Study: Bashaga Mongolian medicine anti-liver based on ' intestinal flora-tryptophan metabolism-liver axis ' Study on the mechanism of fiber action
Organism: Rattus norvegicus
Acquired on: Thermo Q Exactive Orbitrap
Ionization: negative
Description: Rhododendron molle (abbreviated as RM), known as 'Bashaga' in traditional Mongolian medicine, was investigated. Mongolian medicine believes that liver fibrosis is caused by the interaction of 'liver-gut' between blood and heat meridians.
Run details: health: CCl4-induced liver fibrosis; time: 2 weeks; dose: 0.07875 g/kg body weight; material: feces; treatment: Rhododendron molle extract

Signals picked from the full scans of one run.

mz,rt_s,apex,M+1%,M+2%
346.9966,652,6.0e4,-,-
213.0147,652,2.8e4,-,-
310.2387,654,1.3e5,-,-
279.0094,654,9.6e4,-,-
465.2679,654,8.5e4,-,-
604.5068,654,8.3e4,-,-
116.9607,654,7.0e4,-,-
302.9572,654,6.4e4,-,-
566.2759,654,6.2e4,-,-
377.2731,654,5.4e4,-,-
142.9234,654,3.0e4,-,-
455.3165,656,4.5e5,-,-
427.1786,656,1.8e5,-,-
514.1519,656,1.8e5,-,-
583.3842,656,1.0e5,-,-
602.4453,656,9.2e4,-,-
715.4627,656,7.9e4,-,-
134.8980,656,5.0e4,-,-
323.9093,656,3.0e4,-,-
159.8857,656,2.7e4,-,-
398.1319,658,4.6e5,-,-
299.2590,658,4.2e5,-,-
194.9050,658,4.1e5,-,-
316.9476,658,4.1e5,-,-
631.5259,658,3.9e5,51,-
285.2433,658,3.8e5,-,-
195.9968,658,3.5e5,-,-
439.3790,658,3.4e5,22,-
121.0282,658,3.3e5,-,-
395.1526,658,3.3e5,-,-
521.2940,658,3.2e5,36,-
469.2570,658,3.1e5,10,-
781.3041,658,3.1e5,-,-
180.9721,658,3.0e5,-,-
382.1606,658,3.0e5,-,-
115.9152,658,3.0e5,-,-
279.2328,658,2.9e5,-,-
589.4470,658,2.7e5,-,-
614.5356,658,2.7e5,-,-
384.9353,658,2.5e5,-,-
176.8424,658,2.4e5,-,-
285.9668,658,2.3e5,-,-
491.3407,658,2.3e5,-,-
187.9410,658,2.2e5,-,-
301.0329,658,2.0e5,-,-
353.9541,658,1.9e5,-,-
466.1661,658,1.8e5,-,-
329.0282,658,1.7e5,-,-
431.1925,658,1.6e5,-,-
452.9230,658,1.6e5,-,-
237.0612,658,1.6e5,-,-
136.0252,658,1.5e5,-,-
671.4365,658,1.4e5,35,-
762.5326,658,1.4e5,-,-
160.9345,658,1.3e5,-,-
399.1842,658,1.2e5,-,-
483.2417,658,1.2e5,-,-
465.2311,658,1.2e5,-,-
533.2914,658,1.2e5,-,-
340.2030,658,1.1e5,-,-
429.1585,658,1.1e5,-,-
381.2316,658,1.0e5,-,-
627.4101,658,9.6e4,-,-
337.2055,658,9.3e4,-,-
552.2966,658,9.2e4,-,-
259.9501,658,9.1e4,-,-
465.3948,658,5.5e4,-,-
331.9728,658,5.5e4,-,-
366.3012,658,5.5e4,-,-
631.4897,658,5.3e4,-,-
303.0301,658,4.6e4,-,-
367.2315,658,4.5e4,-,-
166.0217,658,4.3e4,-,-
451.3041,658,4.1e4,-,-
467.2836,661,3.3e5,36,-
181.0708,661,3.1e5,-,-
573.2890,661,2.8e5,-,-
458.3222,661,2.5e5,-,-
458.2944,661,2.3e5,-,-
150.8884,661,2.1e5,-,-
473.3634,661,2.1e5,-,-
231.9312,661,2.0e5,-,-
609.4726,661,1.5e5,-,-
188.9488,661,1.5e5,-,-
607.4569,661,1.2e5,-,-
495.3145,661,1.2e5,-,-
506.2906,661,1.2e5,-,-
115.9536,661,1.2e5,-,-
467.3274,661,1.1e5,-,-
209.0660,661,1.1e5,-,-
263.9850,661,1.0e5,-,-
328.0519,661,1.0e5,-,-
118.8983,661,9.8e4,-,-
178.8392,661,9.3e4,-,-
421.9411,661,7.7e4,-,-
614.4473,661,5.1e4,-,-
548.0719,661,4.0e4,-,-
238.9314,661,3.8e4,-,-
198.9331,661,3.2e4,-,-
146.9206,663,2.6e5,-,-
457.3171,663,1.5e5,-,-
180.8391,663,1.2e5,-,-
354.3014,665,3.5e5,-,-
115.8859,665,1.1e5,-,-
125.9276,665,7.4e4,-,-
425.2573,665,6.1e4,-,-
563.4304,665,5.5e4,-,-
547.0704,667,1.2e5,-,-
267.9279,667,1.1e5,-,-
463.3793,667,6.4e4,-,-
117.9312,667,5.9e4,-,-
274.8851,667,4.9e4,-,-
223.8405,669,9.1e4,-,-
387.9348,669,4.5e4,-,-
129.9745,671,5.4e5,-,-
461.3638,671,1.7e5,-,-
437.2360,671,1.5e5,-,-
519.2779,671,1.0e5,23,-
212.9103,671,7.7e4,-,-
477.3045,671,7.1e4,-,-
532.9260,671,5.5e4,-,-
185.9680,671,5.5e4,-,-
218.8521,671,4.7e4,-,-
204.9238,671,4.2e4,-,-
222.8403,674,3.8e5,-,-
412.2890,674,2.2e5,22,-
119.9457,674,1.9e5,-,-
613.4440,674,1.2e5,-,-
121.9428,674,9.1e4,-,-
282.9408,674,5.2e4,-,-
163.0253,674,5.2e4,-,-
306.8232,674,2.8e4,-,-
255.9216,674,2.7e4,-,-
591.4626,676,5.0e5,42,-
499.3094,676,2.2e5,42,-
137.0232,676,1.9e5,-,-
367.1580,676,1.8e5,-,-
115.9520,676,1.1e5,-,-
134.8988,676,9.6e4,-,-
350.9281,676,6.9e4,-,-
552.2610,676,4.9e4,-,-
220.8457,676,4.0e4,-,-
313.2385,678,3.0e5,-,-
490.1513,678,1.3e5,-,-
479.2836,678,1.1e5,-,-
748.9312,678,4.8e4,-,-
106.0397,678,2.8e4,-,-
676.4398,678,2.7e4,-,-
359.8627,678,2.6e4,-,-
269.2122,680,7.6e4,-,-
157.0107,680,6.9e4,-,-
173.9252,680,4.4e4,-,-
417.3372,682,4.0e5,38,-
402.3011,682,3.0e5,-,-
463.3430,682,3.0e5,-,-
517.2623,682,2.1e5,39,-
485.3250,682,1.1e5,-,-
310.8416,682,9.9e4,-,-
543.3355,682,6.3e4,-,-
297.9652,682,4.2e4,-,-
198.8636,684,2.1e5,-,-
669.5095,684,9.9e4,-,-
286.8837,684,9.6e4,-,-
408.7906,684,4.3e4,-,-
380.3169,686,2.5e5,38,-
314.8785,686,1.5e5,-,-
512.3123,686,1.2e5,-,-
495.2786,686,1.1e5,-,-
125.9276,686,1.1e5,-,-
323.8131,686,1.0e5,-,-
174.0010,686,7.3e4,-,-
480.2423,686,5.6e4,-,-
328.8101,686,5.6e4,-,-
332.9325,686,5.1e4,-,-
144.9165,686,4.8e4,-,-
120.8954,686,4.2e4,-,-
368.3169,689,5.3e5,-,-
201.8583,689,4.7e5,-,-
118.8984,689,1.2e5,-,-
371.8612,689,1.2e5,-,-
456.8387,689,9.3e4,-,-
399.8560,689,6.3e4,-,-
244.8485,689,5.9e4,-,-
219.8717,689,4.8e4,-,-
700.9067,689,4.7e4,-,-
142.9230,689,4.7e4,-,-
227.9061,691,8.2e4,-,-
412.3877,691,6.9e4,-,-
200.9540,691,6.8e4,-,-
484.8339,691,5.9e4,-,-
571.4357,691,4.7e4,-,-
467.3129,693,1.2e5,-,-
197.8072,693,7.7e4,-,-
218.8244,693,6.7e4,-,-
374.8794,693,6.0e4,-,-
134.9360,693,6.0e4,-,-
485.3483,693,5.7e4,-,-
511.3096,695,4.0e5,-,-
299.2590,695,3.4e5,-,-
530.3095,695,3.1e5,-,-
